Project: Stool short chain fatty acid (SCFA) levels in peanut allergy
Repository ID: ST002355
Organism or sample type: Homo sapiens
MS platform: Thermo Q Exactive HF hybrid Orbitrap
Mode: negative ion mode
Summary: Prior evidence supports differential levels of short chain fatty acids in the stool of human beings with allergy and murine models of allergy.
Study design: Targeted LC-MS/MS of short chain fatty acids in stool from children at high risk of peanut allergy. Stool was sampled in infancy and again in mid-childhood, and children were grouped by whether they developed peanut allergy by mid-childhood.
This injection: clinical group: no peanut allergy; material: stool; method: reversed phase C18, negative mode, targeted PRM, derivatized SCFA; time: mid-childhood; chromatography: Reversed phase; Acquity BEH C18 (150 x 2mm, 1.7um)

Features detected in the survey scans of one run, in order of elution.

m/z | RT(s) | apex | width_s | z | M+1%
384.8580 | 246 | 1.3e4 | 5 | - | -
319.8897 | 246 | 1.3e4 | 8 | - | -
219.8454 | 246 | 1.1e4 | 11 | - | -
366.8881 | 246 | 9.6e3 | 7 | - | -
186.8923 | 246 | 9.0e3 | 1 | - | -
458.8628 | 246 | 2.3e4 | 13 | - | -
207.8781 | 246 | 2.0e4 | 10 | - | -
247.9627 | 246 | 1.7e4 | 43 | - | -
211.9144 | 246 | 1.7e4 | 7 | - | -
266.8733 | 246 | 1.6e4 | 8 | - | -
195.9068 | 246 | 1.4e4 | 13 | - | -
240.0628 | 246 | 1.3e4 | 4 | - | -
166.0140 | 246 | 1.0e4 | 3 | - | -
383.8521 | 246 | 8.8e3 | 10 | - | -
233.9357 | 246 | 2.2e4 | 7 | - | -
241.8922 | 246 | 2.1e4 | 44 | - | -
223.9023 | 246 | 2.0e4 | 10 | - | -
159.8594 | 246 | 1.9e4 | 10 | - | -
421.8432 | 246 | 1.5e4 | 26 | - | -
252.8839 | 246 | 1.4e4 | 18 | - | -
314.8512 | 246 | 1.3e4 | 5 | - | -
354.8586 | 246 | 8.6e3 | 2 | - | -
225.9156 | 246 | 1.7e4 | 12 | - | -
228.9604 | 246 | 1.3e4 | 21 | - | -
155.0706 | 246 | 1.2e4 | 32 | - | -
203.8442 | 246 | 9.4e3 | 14 | - | -
182.9882 | 246 | 8.7e3 | 2 | - | -
261.8928 | 247 | 2.3e4 | 10 | - | -
161.8934 | 247 | 1.3e4 | 10 | - | -
469.8705 | 247 | 9.7e3 | 4 | - | -
150.9156 | 247 | 8.7e3 | 1 | - | -
276.9227 | 247 | 1.4e4 | 12 | - | -
321.9044 | 247 | 1.3e4 | 47 | - | -
294.8857 | 247 | 1.1e4 | 7 | - | -
157.8623 | 247 | 2.8e4 | 10 | - | -
286.9086 | 247 | 2.4e4 | 82 | - | -
325.9070 | 247 | 1.7e4 | 7 | - | -
435.8948 | 247 | 1.5e4 | 11 | - | -
327.8976 | 247 | 1.3e4 | 16 | - | -
386.8632 | 247 | 1.2e4 | 7 | - | -
329.9078 | 247 | 1.2e4 | 13 | - | -
283.9474 | 247 | 1.2e4 | 15 | - | -
233.9993 | 247 | 1.2e4 | 3 | - | -
394.8426 | 247 | 1.1e4 | 11 | - | -
355.8939 | 247 | 9.5e3 | 3 | - | -
437.8313 | 247 | 8.8e3 | 2 | - | -
177.8443 | 247 | 7.2e3 | 3 | - | -
266.9098 | 248 | 9.0e3 | 9 | - | -
414.8292 | 248 | 8.4e3 | 2 | - | -
287.9132 | 248 | 1.3e4 | 12 | - | -
271.9023 | 248 | 1.0e4 | 2 | - | -
451.8089 | 248 | 9.6e3 | 2 | - | -
237.9078 | 248 | 9.1e3 | 20 | - | -
192.8902 | 248 | 6.9e3 | 2 | - | -
229.8744 | 248 | 2.3e4 | 36 | - | -
277.9146 | 248 | 2.1e4 | 77 | - | -
399.9205 | 248 | 2.0e4 | 98 | - | -
327.9745 | 248 | 2.0e4 | 100 | - | -
401.8829 | 248 | 1.7e4 | 12 | - | -
291.8656 | 248 | 1.5e4 | 18 | - | -
237.9248 | 248 | 1.3e4 | 47 | - | -
281.8553 | 248 | 1.0e4 | 16 | - | -
363.8939 | 248 | 7.9e3 | 3 | - | -
190.8809 | 248 | 7.0e3 | 1 | - | -
417.9258 | 249 | 1.0e4 | 27 | - | -
215.9048 | 249 | 9.2e3 | 2 | - | -
209.9292 | 249 | 8.9e3 | 3 | - | -
247.8850 | 249 | 8.1e3 | 3 | - | -
323.8908 | 249 | 6.9e3 | 2 | - | -
287.9062 | 249 | 1.7e4 | 36 | - | -
489.8306 | 249 | 1.3e4 | 39 | - | -
213.8875 | 249 | 1.2e4 | 11 | - | -
337.8947 | 249 | 7.6e3 | 3 | - | -
292.9094 | 249 | 2.8e4 | 34 | - | -
235.8621 | 249 | 2.5e4 | 8 | - | -
405.8767 | 249 | 1.9e4 | 32 | - | -
267.8873 | 249 | 1.3e4 | 32 | - | -
324.9087 | 249 | 1.1e4 | 11 | - | -
259.9097 | 249 | 2.8e4 | 61 | - | -
437.8491 | 249 | 2.2e4 | 46 | - | -
237.8977 | 249 | 1.1e4 | 9 | - | -
194.9884 | 249 | 7.9e3 | 2 | - | -
483.8551 | 249 | 7.9e3 | 2 | - | -
169.8332 | 249 | 7.6e3 | 4 | - | -
150.9156 | 249 | 7.6e3 | 4 | - | -
344.8225 | 249 | 6.5e3 | 2 | - | -
255.8224 | 250 | 2.0e4 | 15 | - | -
403.8792 | 250 | 1.8e4 | 36 | - | -
388.8919 | 250 | 1.7e4 | 78 | - | -
170.8327 | 250 | 8.4e3 | 5 | - | -
216.8719 | 250 | 7.5e3 | 2 | - | -
411.8944 | 250 | 2.3e4 | 28 | - | -
343.8677 | 250 | 2.2e4 | 55 | - | -
174.9146 | 250 | 2.2e4 | 8 | - | -
226.9005 | 250 | 9.7e3 | 5 | - | -
277.8772 | 250 | 2.3e4 | 51 | - | -
328.8953 | 250 | 1.6e4 | 70 | - | -
282.8802 | 250 | 1.2e4 | 19 | - | -
167.8361 | 250 | 1.1e4 | 16 | - | -
240.9031 | 250 | 8.0e3 | 7 | - | -
294.9154 | 250 | 9.1e3 | 3 | - | -
189.0529 | 250 | 7.6e3 | 3 | - | -
451.8090 | 250 | 7.2e3 | 2 | - | -
277.9371 | 250 | 7.1e3 | 3 | - | -
358.8109 | 250 | 6.8e3 | 3 | - | -
218.9634 | 251 | 1.3e4 | 17 | - | -
359.8533 | 251 | 1.1e4 | 25 | - | -
402.8995 | 251 | 9.7e3 | 5 | - | -
277.9232 | 251 | 8.2e3 | 2 | - | -
182.9882 | 251 | 8.1e3 | 2 | - | -
355.0500 | 251 | 1.8e4 | 4 | - | -
174.0016 | 251 | 8.3e3 | 2 | - | -
248.9190 | 251 | 2.7e4 | 97 | - | -
232.9447 | 251 | 2.2e4 | 96 | - | -
257.8196 | 251 | 2.1e4 | 18 | - | -
249.9194 | 251 | 1.6e4 | 17 | - | -
169.0501 | 251 | 8.9e3 | 2 | - | -
264.8728 | 251 | 7.4e3 | 3 | - | -
384.8601 | 251 | 7.2e3 | 1 | - | -
323.9388 | 251 | 7.0e3 | 7 | - | -
164.0347 | 251 | 6.7e3 | 5 | - | -
283.9137 | 251 | 2.8e4 | 64 | - | -
174.9972 | 251 | 2.2e4 | 4 | - | -
464.8794 | 251 | 1.7e4 | 10 | - | -
226.9276 | 251 | 1.4e4 | 86 | - | -
316.9066 | 251 | 1.3e4 | 19 | - | -
495.8470 | 251 | 1.2e4 | 44 | - | -
354.8970 | 251 | 9.7e3 | 32 | - | -
489.8720 | 251 | 8.6e3 | 3 | - | -
162.9329 | 251 | 7.2e3 | 2 | - | -
223.9181 | 251 | 6.4e3 | 3 | - | -
369.8614 | 252 | 2.1e4 | 37 | - | -
235.9914 | 252 | 2.1e4 | 4 | - | -
369.9062 | 252 | 2.0e4 | 79 | - | -
207.9850 | 252 | 1.4e4 | 4 | - | -
166.0139 | 252 | 1.1e4 | 7 | - | -
187.0972 | 252 | 9.9e3 | 20 | - | -
332.8975 | 252 | 8.6e3 | 6 | - | -
264.9143 | 252 | 8.4e3 | 2 | - | -
312.9359 | 252 | 8.1e3 | 5 | - | -
153.9325 | 252 | 8.0e3 | 3 | - | -
215.9049 | 252 | 7.9e3 | 7 | - | -
377.8581 | 252 | 1.2e4 | 35 | - | -
271.9023 | 252 | 8.9e3 | 6 | - | -
155.0307 | 252 | 8.1e3 | 2 | - | -
312.8589 | 252 | 7.5e3 | 2 | - | -
334.9119 | 253 | 2.8e4 | 103 | - | -
345.8649 | 253 | 8.7e3 | 15 | - | -
342.9483 | 253 | 7.9e3 | 5 | - | -
408.0823 | 253 | 8.3e3 | 5 | - | -
387.8769 | 253 | 8.1e3 | 5 | - | -
189.0166 | 253 | 7.1e3 | 8 | - | -
190.9492 | 253 | 6.9e3 | 4 | - | -
353.8566 | 254 | 1.1e4 | 9 | - | -
391.8888 | 254 | 6.9e3 | 3 | - | -
235.8632 | 254 | 2.0e4 | 3 | - | -
174.9150 | 254 | 2.0e4 | 2 | - | -
294.9153 | 254 | 6.7e3 | 2 | - | -
177.8444 | 254 | 5.7e3 | 3 | - | -
263.9136 | 254 | 5.7e3 | 2 | - | -
179.9808 | 254 | 6.1e3 | 4 | - | -
200.8806 | 254 | 5.7e3 | 4 | - | -
301.9347 | 255 | 2.3e4 | 54 | - | -
303.9504 | 255 | 1.5e4 | 21 | - | -
187.9341 | 255 | 8.2e3 | 2 | - | -
231.8539 | 255 | 7.3e3 | 7 | - | -
389.8927 | 255 | 6.0e3 | 2 | - | -
159.9787 | 255 | 1.6e4 | 12 | - | -
284.0893 | 255 | 9.5e3 | 4 | - | -
489.8720 | 255 | 7.9e3 | 16 | - | -
475.8609 | 255 | 6.1e3 | 2 | - | -
297.9251 | 255 | 6.1e3 | 2 | - | -
207.8791 | 256 | 1.1e4 | 2 | - | -
151.0118 | 256 | 7.7e3 | 4 | - | -
189.0529 | 256 | 7.6e3 | 5 | - | -
349.9022 | 256 | 5.9e3 | 4 | - | -
223.9023 | 256 | 2.1e4 | 4 | - | -
156.9151 | 256 | 9.8e3 | 5 | - | -
192.9707 | 256 | 9.7e3 | 28 | - | -
332.9226 | 256 | 9.3e3 | 4 | - | -
174.9970 | 256 | 2.3e4 | 5 | - | -
339.9121 | 256 | 2.0e4 | 3 | - | -
355.8939 | 256 | 1.0e4 | 37 | - | -
201.8949 | 256 | 6.2e3 | 3 | - | -
207.9759 | 256 | 5.9e3 | 5 | - | -
235.9910 | 257 | 2.3e4 | 5 | - | -
339.8852 | 257 | 1.5e4 | 29 | - | -
207.9847 | 257 | 1.4e4 | 6 | - | -
226.9004 | 257 | 1.1e4 | 14 | - | -
287.9192 | 257 | 8.9e3 | 5 | - | -
297.8278 | 257 | 7.6e3 | 3 | - | -
171.9405 | 257 | 7.4e3 | 6 | - | -
301.8785 | 257 | 6.4e3 | 9 | - | -
239.0150 | 257 | 9.6e3 | 44 | - | -
185.0428 | 257 | 7.4e3 | 4 | - | -
190.9752 | 257 | 6.3e3 | 3 | - | -
153.9326 | 257 | 5.7e3 | 2 | - | -
366.8881 | 257 | 1.1e4 | 48 | - | -
222.9062 | 257 | 7.7e3 | 1 | - | -
166.9427 | 257 | 7.4e3 | 6 | - | -
